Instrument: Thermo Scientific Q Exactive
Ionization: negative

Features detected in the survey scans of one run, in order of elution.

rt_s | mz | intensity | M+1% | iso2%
1047 | 513.988 | 1.9e5 | - | -
1047 | 682.937 | 1.9e5 | - | -
1047 | 891.025 | 3.6e5 | 70 | -
1047 | 850.523 | 3.4e5 | - | -
1047 | 82.003 | 2.3e5 | - | -
1047 | 962.049 | 2.3e5 | - | -
1047 | 942.940 | 2.3e5 | - | -
1047 | 796.958 | 2.3e5 | - | -
1047 | 645.960 | 1.7e5 | - | -
1047 | 728.021 | 1.7e5 | - | -
1048 | 950.928 | 4.0e5 | - | -
1048 | 782.958 | 3.7e5 | - | -
1048 | 619.020 | 3.2e5 | - | -
1048 | 939.447 | 3.1e5 | 63 | -
1048 | 944.507 | 3.1e5 | - | -
1048 | 181.088 | 3.0e5 | - | -
1048 | 390.001 | 2.9e5 | - | -
1048 | 633.979 | 2.8e5 | - | -
1048 | 551.975 | 2.5e5 | - | -
1048 | 551.444 | 2.5e5 | - | -
1048 | 472.037 | 2.4e5 | - | -
1048 | 689.476 | 4.2e5 | 61 | -
1048 | 669.966 | 4.2e5 | 59 | -
1048 | 979.948 | 3.5e5 | - | -
1048 | 562.970 | 3.3e5 | - | -
1048 | 827.922 | 2.8e5 | - | -
1048 | 396.971 | 2.6e5 | - | -
1048 | 942.997 | 2.5e5 | - | -
1048 | 687.020 | 2.4e5 | - | -
1048 | 920.045 | 2.1e5 | - | -
1048 | 492.642 | 8.8e4 | - | -
1049 | 587.976 | 3.9e5 | - | -
1049 | 741.956 | 3.8e5 | - | -
1049 | 717.018 | 3.3e5 | - | -
1049 | 603.971 | 3.0e5 | - | -
1049 | 685.976 | 2.6e5 | - | -
1049 | 550.618 | 2.5e5 | - | -
1049 | 823.957 | 2.4e5 | - | -
1049 | 677.494 | 2.2e5 | - | -
1049 | 897.497 | 2.2e5 | - | -
1049 | 210.000 | 2.0e5 | - | -
1050 | 645.517 | 4.3e5 | - | -
1050 | 607.472 | 4.2e5 | - | -
1050 | 938.947 | 4.0e5 | - | -
1050 | 903.506 | 3.8e5 | - | -
1050 | 710.967 | 3.3e5 | - | -
1050 | 756.041 | 3.1e5 | - | -
1050 | 344.813 | 3.1e5 | - | -
1050 | 124.002 | 2.7e5 | - | -
1050 | 180.932 | 2.6e5 | - | -
1050 | 886.960 | 2.5e5 | - | -
1050 | 932.526 | 2.4e5 | - | -
1050 | 560.978 | 2.3e5 | - | -
1050 | 775.442 | 2.2e5 | - | -
1050 | 980.449 | 2.0e5 | - | -
1050 | 650.013 | 1.9e5 | - | -
1050 | 632.528 | 9.8e4 | - | -
1050 | 574.554 | 9.4e4 | - | -
1050 | 537.016 | 3.9e5 | - | -
1050 | 863.004 | 3.1e5 | - | -
1050 | 263.150 | 2.4e5 | - | -
1050 | 362.982 | 1.9e5 | - | -
1050 | 322.995 | 1.7e5 | - | -
1050 | 101.010 | 1.6e5 | - | -
1050 | 121.014 | 8.8e4 | - | -
1051 | 956.488 | 3.3e5 | - | -
1051 | 534.994 | 2.4e5 | - | -
1051 | 328.000 | 1.7e5 | - | -
1051 | 878.957 | 9.9e4 | - | -
1051 | 644.974 | 4.2e5 | - | -
1051 | 265.017 | 4.1e5 | - | -
1051 | 640.457 | 4.0e5 | - | -
1051 | 144.024 | 3.6e5 | - | -
1051 | 344.810 | 3.5e5 | - | -
1051 | 563.013 | 3.1e5 | - | -
1051 | 587.964 | 3.0e5 | - | -
1051 | 225.027 | 3.0e5 | - | -
1051 | 546.974 | 3.0e5 | - | -
1051 | 717.995 | 2.1e5 | - | -
1051 | 985.508 | 1.9e5 | - | -
1051 | 226.028 | 1.0e5 | - | -
1051 | 691.185 | 8.2e4 | - | -
1052 | 927.467 | 4.2e5 | 104 | -
1052 | 554.991 | 4.1e5 | - | -
1052 | 616.998 | 3.8e5 | - | -
1052 | 511.026 | 3.4e5 | - | -
1052 | 493.492 | 3.1e5 | - | -
1052 | 389.005 | 2.4e5 | - | -
1052 | 262.877 | 2.3e5 | - | -
1052 | 504.996 | 2.0e5 | - | -
1052 | 305.084 | 1.3e5 | - | -
1052 | 224.015 | 3.6e5 | - | -
1052 | 722.948 | 3.0e5 | - | -
1053 | 898.446 | 4.0e5 | - | -
1053 | 782.957 | 4.0e5 | - | -
1053 | 838.044 | 2.9e5 | - | -
1053 | 536.948 | 2.9e5 | - | -
1053 | 874.985 | 2.8e5 | - | -
1053 | 582.968 | 2.7e5 | - | -
1053 | 771.478 | 2.6e5 | - | -
1053 | 769.023 | 2.2e5 | - | -
1053 | 823.985 | 2.0e5 | - | -
1053 | 615.953 | 1.9e5 | - | -
1053 | 905.986 | 1.8e5 | - | -
1054 | 632.952 | 4.1e5 | - | -
1054 | 390.034 | 3.1e5 | - | -
1054 | 730.476 | 3.1e5 | - | -
1054 | 525.468 | 2.8e5 | - | -
1054 | 813.014 | 2.3e5 | - | -
1054 | 180.041 | 2.2e5 | - | -
1054 | 742.457 | 1.7e5 | - | -
1054 | 225.994 | 1.7e5 | - | -
1054 | 374.006 | 1.4e5 | - | -
1054 | 342.979 | 4.0e5 | - | -
1054 | 628.965 | 3.8e5 | - | -
1054 | 330.988 | 3.0e5 | - | -
1054 | 614.958 | 2.6e5 | - | -
1054 | 553.960 | 2.0e5 | - | -
1054 | 492.006 | 1.9e5 | - | -
1054 | 512.957 | 1.8e5 | - | -
1054 | 248.997 | 1.7e5 | - | -
1054 | 568.985 | 1.6e5 | - | -
1055 | 630.960 | 3.5e5 | - | -
1055 | 180.931 | 3.2e5 | - | -
1055 | 602.976 | 2.6e5 | - | -
1055 | 410.004 | 2.3e5 | - | -
1055 | 619.453 | 1.7e5 | - | -
1055 | 140.799 | 1.6e5 | - | -
1055 | 155.032 | 1.5e5 | - | -
1055 | 824.961 | 1.3e5 | - | -
1055 | 314.969 | 1.3e5 | - | -
1055 | 548.957 | 3.6e5 | - | -
1055 | 475.950 | 2.8e5 | - | -
1055 | 778.935 | 2.0e5 | - | -
1055 | 236.065 | 1.6e5 | - | -
1055 | 682.938 | 1.3e5 | - | -
1055 | 141.051 | 1.2e5 | - | -
1055 | 140.987 | 9.8e4 | - | -
1056 | 196.983 | 3.4e5 | - | -
1056 | 140.999 | 3.1e5 | - | -
1056 | 495.946 | 2.4e5 | - | -
1056 | 442.964 | 1.6e5 | - | -
1056 | 345.223 | 1.6e5 | - | -
1056 | 517.453 | 1.6e5 | - | -
1056 | 674.950 | 1.5e5 | - | -
1056 | 464.471 | 1.3e5 | - | -
1056 | 245.997 | 1.3e5 | - | -
1056 | 484.467 | 1.2e5 | - | -
1056 | 413.003 | 1.2e5 | - | -
1056 | 213.086 | 1.2e5 | - | -
1056 | 140.989 | 9.5e4 | - | -
1056 | 696.932 | 2.2e5 | - | -
1056 | 166.994 | 2.1e5 | - | -
1056 | 569.933 | 1.9e5 | - | -
1056 | 660.955 | 1.8e5 | - | -
1056 | 662.909 | 1.8e5 | - | -
1056 | 590.941 | 1.5e5 | - | -
1056 | 138.987 | 1.5e5 | - | -
1056 | 443.996 | 1.3e5 | - | -
1056 | 509.967 | 1.1e5 | - | -
1056 | 299.006 | 1.1e5 | - | -
1056 | 548.928 | 1.0e5 | - | -
1056 | 84.991 | 8.9e4 | - | -
1057 | 141.037 | 3.9e5 | - | -
1057 | 411.983 | 3.4e5 | - | -
1057 | 183.013 | 3.1e5 | - | -
1057 | 533.985 | 2.4e5 | - | -
1057 | 517.955 | 2.3e5 | - | -
1057 | 532.925 | 2.2e5 | - | -
1057 | 524.938 | 2.1e5 | - | -
1057 | 528.932 | 1.7e5 | - | -
1057 | 362.988 | 1.4e5 | - | -
1057 | 328.794 | 1.3e5 | - | -
1057 | 592.946 | 1.3e5 | - | -
1057 | 361.993 | 1.3e5 | - | -
1057 | 487.930 | 1.3e5 | - | -
1057 | 578.952 | 1.2e5 | - | -
1057 | 552.927 | 9.3e4 | - | -
1057 | 462.938 | 8.4e4 | - | -
1057 | 458.910 | 4.3e5 | - | -
1057 | 196.994 | 4.2e5 | - | -
1057 | 466.954 | 3.9e5 | - | -
1057 | 412.967 | 2.9e5 | - | -
1057 | 450.922 | 2.7e5 | - | -
1057 | 232.979 | 2.4e5 | - | -
1057 | 298.932 | 2.2e5 | - | -
1057 | 614.929 | 2.2e5 | - | -
1057 | 248.985 | 2.1e5 | - | -
1057 | 380.935 | 1.8e5 | - | -
1057 | 498.902 | 1.7e5 | - | -
1057 | 564.874 | 1.7e5 | - | -
1057 | 580.905 | 1.7e5 | - | -
1057 | 646.878 | 1.6e5 | - | -
1057 | 173.957 | 1.4e5 | - | -
1057 | 369.972 | 1.2e5 | - | -
1057 | 155.065 | 1.1e5 | - | -
1057 | 402.917 | 1.0e5 | - | -
1057 | 496.949 | 1.0e5 | - | -
1057 | 454.945 | 9.1e4 | - | -
1057 | 174.955 | 9.0e4 | - | -
